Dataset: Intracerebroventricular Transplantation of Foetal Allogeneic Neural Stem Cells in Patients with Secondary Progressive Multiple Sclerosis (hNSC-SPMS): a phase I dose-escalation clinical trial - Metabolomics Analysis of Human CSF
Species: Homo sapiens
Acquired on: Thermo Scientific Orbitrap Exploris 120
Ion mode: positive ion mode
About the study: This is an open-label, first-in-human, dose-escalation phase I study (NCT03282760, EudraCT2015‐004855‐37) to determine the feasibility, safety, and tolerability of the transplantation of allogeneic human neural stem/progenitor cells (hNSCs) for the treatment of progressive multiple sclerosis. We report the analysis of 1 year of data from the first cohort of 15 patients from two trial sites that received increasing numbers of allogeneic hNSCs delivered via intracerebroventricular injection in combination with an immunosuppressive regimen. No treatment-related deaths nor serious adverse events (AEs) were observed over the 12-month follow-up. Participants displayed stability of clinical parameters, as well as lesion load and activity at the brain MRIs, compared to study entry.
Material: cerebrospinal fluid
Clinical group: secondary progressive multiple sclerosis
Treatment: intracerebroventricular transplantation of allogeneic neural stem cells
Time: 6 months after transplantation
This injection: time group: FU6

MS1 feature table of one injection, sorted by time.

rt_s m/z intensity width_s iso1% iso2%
230 667.1769 2.4e5 8 - -
230 166.9907 2.2e5 5 - -
230 252.4600 2.2e5 2 - -
230 155.9746 2.1e5 5 - -
230 117.0265 1.9e5 4 - -
230 405.8245 1.6e5 3 - -
230 360.3189 1.6e5 5 - -
230 119.0295 7.0e5 3 - -
230 172.0055 5.3e5 6 - -
230 333.0474 4.5e5 3 48 -
230 300.0552 4.4e5 2 - -
230 98.0163 3.8e5 4 - -
230 164.9939 3.2e5 2 - -
230 165.9829 3.1e5 5 - -
230 161.4944 3.1e5 2 - -
230 288.8927 3.0e5 3 - -
230 191.0011 3.0e5 1 - -
230 140.9513 2.9e5 3 - -
230 168.9987 2.9e5 4 - -
230 107.5175 2.8e5 2 - -
230 193.5039 2.6e5 5 - -
230 251.9346 2.6e5 3 - -
230 96.5150 2.3e5 4 - -
230 125.5356 2.3e5 4 - -
230 556.1727 2.2e5 32 - -
230 140.0412 2.0e5 3 - -
230 249.5928 2.0e5 5 - -
230 100.9320 2.0e5 4 - -
230 456.1682 1.9e5 2 - -
230 169.0059 1.9e5 5 - -
230 272.9139 1.8e5 2 - -
230 94.0057 1.8e5 3 - -
230 270.1062 1.7e5 4 - -
230 168.9759 1.7e5 2 - -
230 105.5201 6.8e5 2 - -
230 296.0380 5.5e5 5 50 -
230 107.0199 5.2e5 2 - -
230 139.0410 4.0e5 4 - -
230 131.0227 2.6e5 4 - -
230 96.0109 2.5e5 3 - -
230 77.0012 2.4e5 3 - -
230 72.9372 2.4e5 4 - -
230 152.4891 2.0e5 3 - -
230 331.9149 1.6e5 2 - -
230 111.5301 1.5e5 2 - -
231 125.5296 6.5e5 2 - -
231 117.0244 4.1e5 2 - -
231 203.0810 2.1e5 4 - -
231 254.6452 1.9e5 4 - -
231 238.4625 1.4e5 3 - -
231 87.5096 1.3e5 2 - -
231 150.0142 2.7e5 14 - -
231 172.9902 1.7e5 2 - -
231 631.1936 1.5e5 2 - -
231 127.9795 1.4e5 3 - -
231 114.9643 6.7e5 5 - -
231 188.0004 3.5e5 4 - -
231 138.4800 3.3e5 5 - -
231 247.4678 2.0e5 6 - -
231 300.5554 1.8e5 2 - -
231 113.0295 1.3e5 3 - -
231 114.9608 1.3e5 3 - -
231 137.9641 1.1e5 3 - -
231 369.3517 1.0e5 4 - -
231 125.9642 2.8e5 5 - -
231 123.0405 2.4e5 1 - -
231 127.9722 2.0e5 5 - -
231 78.5004 1.8e5 1 - -
231 84.0809 1.7e5 8 - -
231 170.4878 1.2e5 2 - -
231 595.1376 1.1e5 3 - -
232 83.5359 1.2e5 4 - -
232 707.1694 1.2e5 7 - -
232 503.1078 1.0e5 2 - -
232 249.9390 2.4e5 4 - -
232 103.9556 1.4e5 2 - -
232 182.4959 8.4e4 2 - -
232 98.0140 5.8e5 3 - -
232 173.0301 4.9e5 11 - -
232 169.6581 1.0e5 3 - -
232 669.1751 8.1e4 4 - -
233 193.9891 2.3e5 5 - -
233 575.1057 1.4e5 13 - -
233 448.1169 1.2e5 23 - -
233 555.1764 3.1e5 39 - -
233 132.0037 2.7e5 11 - -
233 595.1557 1.6e5 11 - -
233 373.1052 1.1e5 2 - -
233 119.0295 2.2e5 4 - -
233 611.1684 9.9e4 5 - -
233 955.1211 3.3e5 3 - -
233 953.9781 3.0e5 3 62 -
233 538.1496 1.1e5 9 - -
233 181.0720 7.4e4 2 - -
234 835.0446 2.5e5 4 71 -
234 955.3352 2.0e5 2 - -
234 836.1076 2.0e5 1 - -
234 891.8465 2.0e5 4 - -
234 787.0412 1.6e5 2 - -
234 165.9942 1.2e5 6 - -
234 277.8601 1.0e5 2 - -
234 174.9534 5.7e5 2 - -
234 318.8866 3.2e5 4 - -
234 835.9180 3.1e5 2 - -
234 891.7800 2.9e5 3 - -
234 891.7136 2.9e5 2 - -
234 786.6303 2.3e5 2 - -
234 131.9299 2.1e5 4 - -
234 281.2474 1.0e5 4 - -
234 224.0670 9.7e4 5 - -
234 785.6900 3.5e5 2 - -
234 835.8572 3.5e5 2 - -
234 891.5801 3.4e5 2 - -
234 890.3126 3.1e5 2 83 -
234 954.0498 2.4e5 3 - -
234 953.9069 1.8e5 6 - -
234 954.1904 1.6e5 2 - -
234 213.9829 1.5e5 5 - -
234 891.4465 3.7e5 4 - -
234 786.9253 3.0e5 3 - -
234 954.1210 2.7e5 5 - -
234 890.4471 2.7e5 3 - -
234 955.4787 2.5e5 2 - -
234 947.9028 2.2e5 2 - -
234 934.3190 1.8e5 3 - -
234 786.8658 1.7e5 3 - -
234 955.6217 1.3e5 2 - -
234 785.9238 1.3e5 7 - -
234 170.9610 9.6e4 2 - -
235 955.2651 3.8e5 2 - -
235 835.9802 3.7e5 1 - -
235 835.7310 2.6e5 3 - -
235 140.0683 2.2e5 14 - -
235 834.7934 2.6e5 4 - -
235 891.9803 1.6e5 2 - -
235 131.0351 1.4e5 4 - -
235 182.9618 1.2e5 5 - -
235 83.0377 1.2e5 5 - -
235 282.9104 3.1e5 5 - -
235 890.5136 2.4e5 2 - -
235 786.7473 2.0e5 2 - -
235 955.5508 1.5e5 2 - -
235 891.6468 4.5e5 3 - -
235 891.3795 3.1e5 3 - -
235 890.5808 1.9e5 4 - -
235 834.9812 1.9e5 3 - -
235 786.0411 1.5e5 1 - -
236 955.4064 2.7e5 2 - -
236 836.1713 1.4e5 3 - -
236 131.0219 9.5e4 5 - -
236 271.9166 8.0e4 5 - -
236 90.9768 7.6e4 2 - -
236 241.8839 9.5e4 3 - -
236 127.9722 7.4e4 6 - -
236 834.8563 2.0e5 2 - -
236 785.9824 1.8e5 4 - -
236 722.0639 1.6e5 1 - -
236 102.1280 1.2e5 24 - -
236 934.2571 1.2e5 2 - -
236 153.9485 8.1e4 8 - -
237 891.9140 2.2e5 4 - -
237 954.1928 1.5e5 2 - -
237 785.7482 1.4e5 5 - -
237 199.0294 1.3e5 15 - -
237 756.5924 1.0e5 2 - -
237 133.9747 7.1e4 2 - -
237 145.0353 2.6e5 26 - -
237 794.2694 1.7e5 2 - -
237 183.0215 8.0e4 4 - -
237 120.0254 7.7e4 4 - -
237 103.9556 6.8e4 6 - -
237 576.1061 6.3e4 6 - -
237 631.1927 6.1e4 14 - -
238 785.8650 1.1e5 2 - -
238 411.0938 1.0e5 18 - -
238 743.0953 1.0e5 4 - -
238 610.1846 7.3e4 9 - -
238 196.9935 7.0e4 2 - -
238 955.1923 1.7e5 1 - -
238 953.8350 1.5e5 3 - -
238 786.6891 1.4e5 2 - -
238 954.2624 1.1e5 1 - -
238 785.6880 1.0e5 2 - -
238 142.9620 8.7e4 2 - -
238 955.6196 8.2e4 2 - -
239 835.7924 8.9e4 2 - -
239 557.1735 7.6e4 8 - -
240 829.3530 7.3e4 2 - -
240 92.5036 6.1e4 6 - -
240 611.1686 1.0e5 14 - -
240 743.3181 8.9e4 4 - -
240 94.5469 6.9e4 7 - -
240 196.9936 5.7e4 10 - -
240 836.1693 7.5e4 2 - -
240 165.9942 4.0e4 5 - -
241 836.0441 1.0e5 2 - -
241 103.0086 5.6e4 15 - -
241 954.1919 9.4e4 2 - -
241 835.1074 7.5e4 3 - -
241 786.9245 1.2e5 2 - -
